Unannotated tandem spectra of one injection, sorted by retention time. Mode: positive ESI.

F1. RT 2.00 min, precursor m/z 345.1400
mz,intensity
221.997,100
204.029,32
327.172,16
217.178,16
255.087,15
111.006,12
175.156,11
327.837,11
132.902,11
92.959,10
190.889,10
173.018,10
134.907,8
160.916,8
187.102,8
299.301,8
84.998,8
234.040,7
235.228,7
193.224,7
149.067,7
123.067,7

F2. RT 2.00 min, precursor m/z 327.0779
mz,intensity
239.043,100
221.105,80
225.062,36
98.960,32
90.923,12
73.083,11
152.978,10
232.759,8
252.026,7
174.902,7
153.857,7
264.949,6
233.846,6
230.170,6
56.945,6
229.040,5
102.116,4
70.955,4
176.005,4
68.951,4

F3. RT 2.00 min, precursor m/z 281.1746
mz,intensity
267.093,100
73.060,72
91.087,65
265.007,63
56.951,54
150.994,42
123.144,37
80.918,31
94.955,30
149.185,26
137.110,24
150.043,24
224.934,24
263.068,24
83.028,24
109.087,22
207.159,22
229.120,20
221.157,19
124.991,16
178.998,15
69.041,15

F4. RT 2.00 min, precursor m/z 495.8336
mz,intensity
478.490,100
405.749,47
478.870,40
361.060,40
316.923,34
384.853,34
461.159,33
285.340,31
364.766,29
295.682,29
394.968,25
418.949,25
107.971,24
296.993,24
111.145,24
314.796,21
299.198,20
169.075,20
470.661,20
444.893,19
366.053,19
422.960,19

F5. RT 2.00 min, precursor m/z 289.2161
mz,intensity
99.040,100
271.135,57
121.048,30
109.014,25
91.052,20
95.037,18
229.186,17
68.981,16
192.941,15
158.999,14
134.878,14
197.235,14
215.080,13
232.970,13
147.123,13
148.979,13
125.045,12
243.114,12
56.932,12
84.949,12
211.075,12
188.909,12

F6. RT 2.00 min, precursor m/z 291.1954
mz,intensity
120.983,100
56.987,54
197.113,31
105.075,22
89.002,20
213.069,20
272.917,20
58.969,19
97.025,18
273.221,18
165.110,17
135.063,17
123.012,16
68.996,15
109.005,14
101.040,13
161.157,13
163.959,13
189.056,12
80.996,12
93.088,12
99.089,12

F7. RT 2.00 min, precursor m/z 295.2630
mz,intensity
225.014,100
90.983,23
73.045,19
226.967,15
57.023,9

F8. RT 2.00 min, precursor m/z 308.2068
mz,intensity
101.039,100
58.966,77
60.027,20
57.028,13
123.081,9
292.277,9
265.136,8
257.061,8
143.067,7
107.032,7
130.922,6
142.059,6
149.022,6
57.910,6
124.060,5
190.994,5
175.016,5
82.986,4
99.109,4
165.971,4
153.055,4
220.208,4

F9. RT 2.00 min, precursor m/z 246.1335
mz,intensity
224.047,100
100.081,66
229.207,33
173.113,25
56.951,24
106.997,24
187.100,24
176.052,22
123.084,21
149.076,21
219.160,20
58.973,17
115.149,17
119.038,17
133.113,16
189.161,16
71.002,16
201.233,15
108.981,14
175.118,13
69.007,13
205.199,12

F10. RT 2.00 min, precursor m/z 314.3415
mz,intensity
91.091,100
92.107,57
225.116,48
148.965,34
149.968,27
54.892,23
81.087,22
99.094,5

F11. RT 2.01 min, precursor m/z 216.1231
mz,intensity
122.965,100
188.111,51
198.147,31
87.992,31
159.993,25
120.038,25
146.013,17
54.898,14
132.041,11
93.106,11
118.136,11
114.025,11
95.069,10
134.069,9
169.874,9
122.064,9
42.973,9
143.043,8
121.044,7
139.136,7
99.951,7
181.038,6

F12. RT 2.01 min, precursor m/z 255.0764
mz,intensity
97.089,100
57.007,92
69.018,69
199.160,60
123.094,59
83.009,59
135.099,58
54.973,57
95.044,46
139.072,44
132.998,40
114.138,40
99.043,39
237.025,39
71.040,37
85.082,35
219.082,35
81.048,34
109.095,32
111.063,31
121.080,31
149.120,27

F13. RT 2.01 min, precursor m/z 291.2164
mz,intensity
100.948,100
149.015,18
123.085,17
81.057,13
275.161,12
209.125,8
58.947,8
102.089,8
56.965,7
161.191,6
219.172,6
257.178,5
109.124,5
54.969,5
221.009,5
71.072,5
221.928,5
97.052,4
251.220,4
111.145,4
235.172,4
135.144,4

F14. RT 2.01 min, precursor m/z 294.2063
mz,intensity
101.005,100
294.209,97
157.036,85
161.059,63
171.044,62
203.066,54
57.024,53
221.118,39
276.192,37
59.010,35
182.117,35
105.076,35
238.065,32
234.079,26
259.228,24
164.841,21
219.088,21
148.937,21
209.030,20
68.965,20
80.948,20
249.050,19

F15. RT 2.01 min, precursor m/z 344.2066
mz,intensity
327.066,100
91.058,48
163.088,46
99.084,33
69.970,32
120.965,32
105.111,31
84.995,30
309.112,30
163.972,26
56.994,26
72.990,25
91.866,25
66.966,24
290.945,23
327.840,22
212.960,21
86.054,20
186.136,19
89.018,17
134.891,15
195.870,14

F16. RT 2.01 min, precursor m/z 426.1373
mz,intensity
101.078,100
268.273,60
210.101,58
219.015,58
228.861,56
98.904,48
357.861,40
296.947,40
327.974,32
59.008,31
231.196,30
271.092,28
354.927,28
228.190,27
346.904,24
96.000,24
336.927,23
211.873,23
409.089,22
349.238,22
90.878,21
326.335,21

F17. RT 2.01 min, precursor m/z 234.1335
mz,intensity
56.968,100
179.129,86
217.139,9
123.115,7
175.128,7
95.028,5
219.093,5
218.095,5
101.068,4
109.039,4
81.098,4

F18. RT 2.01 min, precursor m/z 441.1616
mz,intensity
99.051,100
353.037,57
99.986,39
58.944,20
352.229,15
301.024,11
424.034,10
117.077,10
343.171,6
345.809,6
149.106,6
277.840,5
175.114,5
233.151,5
81.086,5
242.934,4
199.146,4
255.071,4

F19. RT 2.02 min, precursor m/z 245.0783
mz,intensity
162.921,100
204.019,91
160.957,72
222.033,70
99.072,56
54.973,52
144.988,48
217.090,47
84.036,35
83.060,31
115.007,21
175.042,16
227.133,15
73.017,14
178.947,14
56.982,14
100.920,13
55.970,13
140.058,12
170.898,12
176.989,11
116.925,10

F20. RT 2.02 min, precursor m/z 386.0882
mz,intensity
227.016,100
225.114,49
300.986,44
148.985,38
297.019,26
297.971,25
240.858,24
73.026,23
226.159,21
167.080,21
161.940,20
299.083,18
151.022,18
223.245,17
240.189,17
239.074,17
92.019,15
245.939,15
295.011,14
91.026,14
228.993,14
218.115,14

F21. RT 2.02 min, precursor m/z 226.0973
mz,intensity
54.969,100
83.088,53
73.019,18
209.209,7

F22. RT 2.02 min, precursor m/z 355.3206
mz,intensity
284.983,100
91.066,73
72.986,72
268.716,10
269.039,10
83.044,6
56.961,5

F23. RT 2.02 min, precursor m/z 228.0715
mz,intensity
54.955,100
55.902,40
83.029,39
84.012,37
210.086,23
95.039,22
59.957,22
72.979,21
200.067,15
109.108,12
56.980,10
66.940,8
88.001,7
122.092,7
111.126,6
81.024,6
154.051,6
69.001,5
97.068,5
85.017,5
119.029,5
86.040,5

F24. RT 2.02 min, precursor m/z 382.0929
mz,intensity
327.098,100
216.121,94
242.263,77
241.877,67
365.155,60
325.173,46
260.035,42
240.974,41
238.915,39
339.785,33
126.043,29
157.840,28
149.011,28
141.950,26
91.003,26
347.195,26
323.180,25
325.941,25
56.897,24
197.944,24
85.087,24
297.186,22

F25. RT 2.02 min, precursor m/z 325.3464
mz,intensity
56.978,100
86.089,63
85.040,62
97.090,60
70.957,43
250.879,40
121.075,38
307.074,37
68.998,34
83.114,33
205.038,28
135.065,28
110.952,27
279.124,24
151.183,22
156.957,22
211.265,22
81.061,22
109.108,20
233.156,20
261.029,18
213.229,17

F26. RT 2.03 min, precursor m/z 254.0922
mz,intensity
161.102,100
95.029,91
56.906,66
180.040,59
84.993,40
236.049,40
140.991,39
107.122,37
54.964,37
93.065,37
81.022,36
123.988,35
211.970,33
195.201,32
99.065,30
148.936,27
218.880,27
162.906,27
191.106,27
209.138,26
196.801,25
208.120,24

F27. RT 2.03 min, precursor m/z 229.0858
mz,intensity
100.049,100
108.011,85
69.067,28
114.056,15
54.895,14
115.007,10
95.000,10
109.084,8
57.016,8
150.976,7
82.968,6
93.005,6
97.074,5
67.030,4
73.043,4
101.019,4

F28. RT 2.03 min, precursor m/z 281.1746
mz,intensity
142.083,100
88.057,40
54.934,11

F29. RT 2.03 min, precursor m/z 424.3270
mz,intensity
99.034,100
56.960,11
352.199,10
115.049,7
388.226,6
101.039,6
142.004,6
155.036,6
120.070,5
177.006,4
104.979,4
233.142,4
336.237,4

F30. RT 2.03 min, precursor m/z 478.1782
mz,intensity
371.140,100
241.004,79
297.069,78
301.081,78
225.055,73
239.077,57
227.077,52
221.139,51
223.087,48
167.008,47
298.992,40
295.171,39
148.926,37
169.074,31
240.113,30
356.994,24
300.132,24
226.137,24
369.026,22
91.073,20
168.016,16
222.011,16

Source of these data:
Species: Homo sapiens
MS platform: Orbitrap Eclipse
Method: MS/MS in quadrupole linear ion trap
Material: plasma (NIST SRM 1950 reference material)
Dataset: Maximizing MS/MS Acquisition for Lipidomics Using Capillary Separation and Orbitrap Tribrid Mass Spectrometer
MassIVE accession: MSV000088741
